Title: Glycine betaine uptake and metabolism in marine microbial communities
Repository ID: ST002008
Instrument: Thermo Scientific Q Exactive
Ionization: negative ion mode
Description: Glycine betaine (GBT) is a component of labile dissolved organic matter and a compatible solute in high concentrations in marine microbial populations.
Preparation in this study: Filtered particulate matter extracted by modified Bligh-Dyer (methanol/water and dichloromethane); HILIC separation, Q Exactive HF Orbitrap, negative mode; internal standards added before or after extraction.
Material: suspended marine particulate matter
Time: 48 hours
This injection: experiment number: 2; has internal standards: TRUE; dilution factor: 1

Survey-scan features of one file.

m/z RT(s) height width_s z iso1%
76.9902 654 1.6e5 57 - -
60.9566 655 3.3e5 43 - -
114.9351 655 2.2e5 9 - -
213.0727 655 1.6e5 6 - -
210.0591 656 1.9e5 13 - -
105.9348 656 1.0e5 9 - -
61.0173 657 6.8e5 14 - -
117.0184 657 1.3e5 14 - -
92.0242 658 6.3e5 7 - -
136.0506 658 5.0e5 9 - -
148.0507 658 4.5e5 22 - -
131.0354 658 4.4e5 4 - -
105.0447 658 4.1e5 19 - -
163.0616 658 3.6e5 7 - -
134.0351 658 3.4e5 7 - -
120.0556 658 3.4e5 4 - -
175.0613 658 3.1e5 5 - -
81.0446 658 3.1e5 16 - -
118.0400 658 2.4e5 9 - -
92.0494 658 1.5e5 66 - -
321.0496 658 1.5e5 18 - -
101.0233 658 1.3e5 23 - -
289.0543 659 3.1e5 9 - -
256.2363 659 1.3e5 15 - -
100.0392 661 1.1e5 20 - -
85.0284 662 1.4e5 12 - -
269.0778 663 1.5e5 12 - -
145.0510 664 6.2e5 5 - -
157.0512 664 3.9e5 10 - -
92.0242 664 3.4e5 7 - -
150.0664 664 2.8e5 9 - -
121.0509 664 2.2e5 8 - -
107.0239 664 2.1e5 12 - -
138.0187 664 1.4e5 32 - -
75.9934 665 1.1e5 6 - -
210.0590 666 1.3e5 8 - -
114.9351 667 2.1e5 29 - -
88.0392 667 1.5e5 18 - -
117.9275 668 1.2e5 5 - -
177.0405 668 1.2e5 16 - -
91.0581 669 4.1e5 12 - -
181.0136 670 2.3e5 11 - -
132.9833 670 1.4e5 8 - -
293.1761 671 1.4e5 25 - -
80.9156 673 1.2e5 33 - -
148.9611 673 1.1e5 7 - -
227.8670 674 2.1e5 19 - -
63.9995 674 2.1e5 22 - -
222.9147 674 1.1e5 14 - -
61.0270 674 3.3e5 10 - -
68.9945 674 1.7e5 35 - -
131.0352 675 3.8e5 6 - -
128.0343 675 1.1e5 6 - -
215.0739 676 2.0e5 10 - -
280.1040 676 2.0e5 17 - -
213.0728 676 1.7e5 9 - -
89.0232 676 1.0e5 16 - -
111.0553 677 1.9e5 30 - -
100.0393 677 1.1e5 14 - -
99.0188 678 1.7e5 44 - -
228.9317 678 1.7e5 24 - -
156.9423 678 1.4e5 39 - -
97.0396 678 1.2e5 6 - -
164.0346 678 9.1e4 6 - -
115.0390 679 2.8e5 15 - -
96.9763 679 2.0e5 34 - -
145.0610 680 4.5e5 12 - -
142.9798 682 1.4e5 11 - -
60.9568 683 3.4e5 34 - -
146.0452 683 1.3e5 6 - -
162.9593 684 1.8e5 35 - -
172.9761 684 1.5e5 11 - -
256.2366 684 1.1e5 5 - -
61.0037 685 3.3e5 13 - -
246.9300 685 3.0e5 9 - -
105.9348 685 1.2e5 17 - -
118.0400 685 4.1e5 7 - -
173.0455 685 1.8e5 8 - -
189.0771 685 1.5e5 11 - -
122.9664 685 1.4e5 30 - -
78.9176 685 1.3e5 18 - -
188.0564 685 1.1e5 5 - -
166.9567 685 9.0e4 7 - -
122.0350 687 1.5e5 7 - -
103.9978 687 7.4e4 9 - -
157.0115 687 1.5e5 7 - -
198.0781 687 1.3e5 7 - -
238.9487 688 1.4e5 13 - -
132.9834 689 1.4e5 18 - -
61.0025 690 4.9e5 20 - -
215.0739 690 2.1e5 86 - -
61.0368 690 1.5e5 14 - -
227.8630 692 2.3e5 52 - -
84.9895 692 1.8e5 50 - -
63.9995 692 1.7e5 6 - -
60.9786 693 2.5e5 8 - -
560.8763 694 1.3e5 8 - -
210.0591 695 1.8e5 85 - -
318.0962 696 2.9e5 10 - -
159.0668 696 1.8e5 12 - -
75.9934 696 1.7e5 10 - -
105.9348 696 1.2e5 19 - -
171.0057 697 2.9e5 9 - -
164.0345 697 1.2e5 15 - -
76.9902 697 1.0e5 11 - -
104.0342 697 9.1e4 8 - -
164.0710 698 1.1e5 9 - -
346.8721 698 9.8e4 10 - -
373.0233 699 1.4e5 9 - -
85.0284 699 1.4e5 10 - -
116.9334 699 1.3e5 22 - -
63.9995 700 1.7e5 8 - -
101.0344 700 8.3e4 15 - -
145.0511 702 4.7e5 4 - -
171.0669 702 3.4e5 11 - -
213.0728 702 1.7e5 18 - -
166.0285 702 1.5e5 9 - -
163.0617 702 3.7e5 10 - -
136.0506 702 3.0e5 7 - -
107.0433 702 2.3e5 16 - -
95.0239 702 2.0e5 38 - -
226.0182 702 1.8e5 6 - -
208.0200 702 1.7e5 13 - -
293.1760 702 1.3e5 11 - -
189.0776 702 1.3e5 9 - -
144.0558 702 1.2e5 12 - -
97.0395 702 1.2e5 8 - -
61.0269 703 3.3e5 22 - -
102.0549 704 6.0e5 12 - -
61.0368 704 1.5e5 7 - -
65.0133 705 4.9e5 7 - -
68.0130 705 4.1e5 12 - -
82.0287 705 4.1e5 4 - -
92.0242 705 3.8e5 10 - -
81.0446 705 2.5e5 8 - -
124.0506 705 2.3e5 19 - -
107.0240 705 1.9e5 13 - -
186.0253 705 1.5e5 14 - -
68.9945 705 1.5e5 35 - -
147.0420 705 1.0e5 7 - -
100.0029 705 1.0e5 8 - -
128.0343 706 6.3e5 13 - -
168.0271 706 4.6e5 14 - -
61.9981 706 1.9e5 8 - -
157.0115 706 1.2e5 17 - -
114.9352 707 2.6e5 52 - -
161.0448 708 3.7e5 15 - -
560.8764 708 1.6e5 12 - -
500.2030 710 2.9e5 9 - -
60.9572 710 2.8e5 10 - -
389.1262 710 2.8e5 11 - -
89.0232 711 1.4e5 35 - -
375.1192 711 1.1e5 6 - -
211.0373 712 3.0e5 8 - -
227.8657 712 2.3e5 31 - -
355.1538 712 1.7e5 8 - -
129.0183 712 1.6e5 27 - -
415.1416 712 1.5e5 6 - -
339.9044 713 4.0e5 29 - -
375.1315 713 3.2e5 12 - -
352.1463 714 6.8e5 12 - -
87.0439 714 2.6e5 155 - -
88.0392 714 1.4e5 19 - -
341.1093 715 4.0e5 12 - -
171.1383 715 1.9e5 121 - -
60.9737 715 1.4e5 15 - -
85.0283 715 1.4e5 6 - -
72.0079 715 1.1e5 6 - -
61.0040 716 3.0e5 25 - -
61.0264 716 2.7e5 6 - -
214.0483 717 4.0e5 10 - -
61.0092 717 1.9e5 4 - -
293.1761 717 1.3e5 17 - -
123.0554 718 1.6e5 13 - -
97.0396 718 1.3e5 7 - -
107.0240 718 1.2e5 6 - -
125.8989 718 9.4e4 10 - -
132.0292 719 3.3e5 14 - -
118.0400 719 2.3e5 10 - -
130.0400 719 1.5e5 10 - -
133.0510 719 1.3e5 7 - -
114.0185 720 1.5e5 59 - -
81.0446 720 1.5e5 14 - -
60.9785 721 2.2e5 22 - -
61.0092 721 1.4e5 8 - -
116.9334 721 1.4e5 14 - -
85.0284 722 2.1e5 6 - -
68.0130 724 2.2e5 7 - -
124.0505 724 1.7e5 10 - -
78.9176 724 1.7e5 24 - -
63.9995 724 1.3e5 10 - -
80.9156 725 2.3e5 18 - -
192.9975 725 1.5e5 8 - -
227.8608 725 1.4e5 6 - -
96.0080 725 1.1e5 11 - -
147.0290 726 6.3e5 14 - -
120.0371 726 1.3e5 5 - -
141.0005 726 9.1e4 7 - -
100.0029 726 1.1e5 12 - -
166.9567 726 9.9e4 8 - -
